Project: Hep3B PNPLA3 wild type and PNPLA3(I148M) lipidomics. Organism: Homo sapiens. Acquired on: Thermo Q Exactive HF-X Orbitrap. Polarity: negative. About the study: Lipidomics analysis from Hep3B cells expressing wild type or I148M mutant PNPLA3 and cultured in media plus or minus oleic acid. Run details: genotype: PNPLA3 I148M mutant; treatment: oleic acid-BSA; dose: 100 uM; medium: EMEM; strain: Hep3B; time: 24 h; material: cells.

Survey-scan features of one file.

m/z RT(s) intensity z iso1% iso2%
1443.9309 1104 1.8e5 1 88 -
942.7184 1104 8.3e4 1 70 -
706.6724 1104 7.9e4 - - -
1472.9666 1105 1.1e5 - - -
710.4716 1105 7.9e4 2 80 -
1511.9179 1105 5.7e4 1 82 34
326.1876 1105 4.1e4 - - -
887.7231 1105 1.5e5 1 75 -
1065.8100 1105 1.1e5 1 77 41
842.6652 1106 5.1e4 1 54 -
757.6469 1106 4.0e4 1 65 -
1039.7955 1107 4.1e5 1 66 22
1471.9620 1107 1.4e5 - - -
1383.9321 1107 9.3e4 1 88 39
537.5253 1108 2.3e5 1 42 -
1013.7800 1108 6.5e4 1 68 30
249.0326 1108 5.5e4 - - -
818.7247 1108 5.0e4 - - -
820.7403 1109 7.3e4 1 60 -
595.5677 1109 4.5e4 - - -
582.5307 1109 4.1e4 - - -
214.4768 1110 6.0e4 - - -
248.8893 1110 5.9e4 - - -
248.9483 1110 4.8e4 - - -
741.5691 1110 4.5e4 - - -
1537.9318 1110 4.4e4 1 77 46
1469.9458 1111 1.1e5 1 98 -
889.7291 1111 4.1e4 - - -
723.4781 1113 6.5e4 2 71 -
846.7550 1113 4.9e4 1 48 -
748.6462 1114 2.1e5 1 52 -
1409.9497 1114 1.5e5 1 89 53
848.6757 1115 8.4e4 1 66 -
874.6908 1115 7.8e4 1 55 -
1345.9169 1115 7.2e4 1 60 27
1393.9142 1116 6.6e4 - - -
916.7025 1117 9.9e4 - - -
1371.9327 1118 3.9e5 1 88 39
722.6675 1118 2.7e5 1 55 -
747.6163 1118 1.9e5 - - -
